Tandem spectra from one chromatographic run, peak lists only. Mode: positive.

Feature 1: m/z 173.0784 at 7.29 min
[113.9401,0.082]
[127.0950,0.082]
[131.9243,0.047]
[149.9397,0.149]
[150.0129,0.075]
[171.1396,0.075]
[173.0779,1.000]

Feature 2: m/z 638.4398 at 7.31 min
[98.0596,0.153]
[116.0696,0.273]
[228.1955,0.913]
[228.2323,0.044]
[229.1993,0.179]
[239.2264,0.044]
[246.2034,0.040]
[300.7634,0.041]
[313.2716,0.456]
[314.2762,0.137]
[326.1723,0.042]
[400.2027,0.047]
[635.3992,0.044]
[638.4376,1.000]

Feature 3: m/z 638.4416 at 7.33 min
[116.0728,0.171]
[117.0725,0.066]
[124.0475,0.052]
[210.0522,0.047]
[228.1945,0.694]
[229.1995,0.107]
[246.2076,0.078]
[247.2178,0.044]
[313.2744,0.418]
[314.2809,0.128]
[326.1727,0.128]
[522.3918,0.049]
[636.0764,0.047]
[638.4388,1.000]

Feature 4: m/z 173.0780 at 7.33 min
[104.0003,0.074]
[130.0588,0.087]
[133.9276,0.045]
[173.0782,1.000]

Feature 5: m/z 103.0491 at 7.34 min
[79.0167,0.371]
[80.0214,0.074]
[88.0230,1.000]
[89.0262,0.051]
[97.0286,0.408]
[100.0235,0.057]
[103.0510,0.060]

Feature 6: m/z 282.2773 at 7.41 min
[82.9454,0.137]
[93.0704,0.121]
[95.0852,0.142]
[100.0774,0.163]
[114.0904,0.126]
[133.0844,0.158]
[190.8842,0.147]
[200.9512,0.163]
[214.9804,0.126]
[236.8879,0.147]
[241.8857,0.174]
[264.1516,0.179]
[272.1325,0.126]
[282.2755,1.000]

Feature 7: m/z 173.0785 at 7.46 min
[114.0817,0.048]
[154.9624,0.048]
[155.9713,0.055]
[173.0763,1.000]

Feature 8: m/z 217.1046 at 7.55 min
[89.0594,0.028]
[116.0013,0.080]
[134.0796,0.053]
[140.9972,0.064]
[149.0134,0.062]
[151.9437,0.039]
[167.9547,0.090]
[174.9562,0.053]
[188.9208,0.101]
[195.0602,0.055]
[217.1030,1.000]

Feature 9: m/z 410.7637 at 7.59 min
[110.9735,0.129]
[171.0076,0.147]
[229.0719,0.102]
[256.1023,0.124]
[279.0828,0.138]
[337.1889,0.089]
[343.1959,0.298]
[354.3651,0.129]
[361.1814,0.102]
[361.2070,0.116]
[362.2088,0.156]
[362.8814,0.169]
[392.2575,0.124]
[410.7631,1.000]

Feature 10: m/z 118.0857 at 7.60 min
[96.0079,0.105]
[118.0869,1.000]

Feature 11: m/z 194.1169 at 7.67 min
[99.9861,0.372]
[126.0527,0.372]
[133.0889,0.209]
[135.0435,1.000]
[140.9983,0.291]
[149.0877,0.314]
[183.1071,0.326]

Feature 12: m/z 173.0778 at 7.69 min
[90.0941,0.176]
[130.0625,0.121]
[137.9641,0.061]
[145.0697,0.038]
[148.9399,0.058]
[155.9686,0.049]
[169.9485,0.064]
[173.0771,1.000]

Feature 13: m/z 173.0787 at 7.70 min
[113.0664,0.078]
[116.9251,0.068]
[130.0639,0.065]
[131.9256,0.049]
[133.9295,0.060]
[149.9398,0.076]
[151.9423,0.099]
[155.9763,0.034]
[167.9474,0.049]
[173.0788,1.000]

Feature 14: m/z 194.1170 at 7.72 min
[102.9499,0.118]
[135.0450,0.620]
[136.0525,0.139]
[140.0328,0.160]
[182.0609,0.089]
[194.1151,1.000]

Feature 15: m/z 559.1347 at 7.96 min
[204.9692,0.086]
[223.0653,0.125]
[224.0697,0.128]
[225.0424,0.116]
[228.9022,0.076]
[256.9937,0.083]
[261.0825,0.086]
[335.1633,0.086]
[356.0999,0.089]
[382.1642,0.135]
[422.7096,0.098]
[422.7628,0.080]
[509.7079,0.076]
[559.1325,1.000]

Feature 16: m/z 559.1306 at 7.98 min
[89.0646,0.128]
[105.0047,0.085]
[151.0420,0.105]
[162.0147,0.085]
[223.0543,0.102]
[285.0130,0.125]
[300.0576,0.082]
[345.2046,0.098]
[367.1900,0.105]
[418.7465,0.092]
[474.8943,0.089]
[478.3194,0.164]
[517.0436,0.082]
[559.1293,1.000]

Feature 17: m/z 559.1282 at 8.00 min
[103.0379,0.091]
[211.0076,0.081]
[225.0431,0.073]
[233.1763,0.102]
[285.0013,0.073]
[285.0278,0.073]
[329.0845,0.104]
[355.0611,0.091]
[357.0336,0.070]
[367.1862,0.094]
[411.1392,0.070]
[414.7613,0.094]
[556.0463,0.076]
[559.1318,1.000]

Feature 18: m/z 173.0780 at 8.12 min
[109.9535,0.089]
[113.9413,0.063]
[130.0574,0.089]
[148.9916,0.107]
[149.9372,0.089]
[150.0145,0.096]
[155.9869,0.122]
[156.1009,0.092]
[173.0755,1.000]

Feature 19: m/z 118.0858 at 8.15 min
[104.9412,0.065]
[118.0850,1.000]

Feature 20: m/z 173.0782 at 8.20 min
[86.0758,0.074]
[104.0053,0.046]
[130.0604,0.046]
[131.9287,0.065]
[151.9312,0.067]
[154.9677,0.048]
[166.9505,0.048]
[173.0775,1.000]

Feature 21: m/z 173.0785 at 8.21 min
[125.9846,0.080]
[173.0759,1.000]

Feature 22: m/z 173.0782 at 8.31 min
[125.9636,0.063]
[140.9507,0.066]
[149.9623,0.058]
[150.0119,0.051]
[153.9577,0.039]
[154.9636,0.029]
[173.0786,1.000]

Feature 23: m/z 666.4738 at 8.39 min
[98.0610,0.040]
[116.0698,0.134]
[185.1154,0.032]
[228.1957,0.374]
[229.2034,0.161]
[246.2011,0.059]
[326.1662,0.050]
[341.3069,0.174]
[342.3069,0.055]
[343.3124,0.043]
[649.4667,0.063]
[659.6898,0.030]
[663.7487,0.036]
[666.4728,1.000]

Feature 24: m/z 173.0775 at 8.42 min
[130.0611,0.080]
[132.9564,0.087]
[155.9735,0.077]
[167.9486,0.049]
[173.0787,1.000]

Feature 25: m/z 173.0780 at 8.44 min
[172.0626,0.084]
[172.9817,0.108]
[173.0795,1.000]

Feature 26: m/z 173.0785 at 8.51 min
[97.9903,0.092]
[120.9081,0.129]
[131.0821,0.081]
[145.9823,0.092]
[150.0143,0.125]
[169.9844,0.066]
[173.0778,1.000]

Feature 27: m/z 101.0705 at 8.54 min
[84.0079,0.093]
[98.0064,0.381]
[98.1750,0.146]
[101.0684,1.000]

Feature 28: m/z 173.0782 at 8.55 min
[130.9416,0.127]
[149.9415,0.062]
[151.9371,0.058]
[158.9895,0.069]
[167.9729,0.083]
[173.0755,1.000]

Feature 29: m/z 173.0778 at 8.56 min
[130.0608,0.069]
[131.9278,0.075]
[132.9348,0.062]
[133.9576,0.095]
[140.0350,0.079]
[149.9771,0.072]
[154.9693,0.066]
[173.0801,1.000]

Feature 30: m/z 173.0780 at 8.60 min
[131.1580,0.079]
[144.9799,0.052]
[149.9370,0.076]
[155.9739,0.094]
[173.0764,1.000]

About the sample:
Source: Mus musculus
Mass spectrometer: maXis
Sample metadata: health: autism spectrum disorder model
Title: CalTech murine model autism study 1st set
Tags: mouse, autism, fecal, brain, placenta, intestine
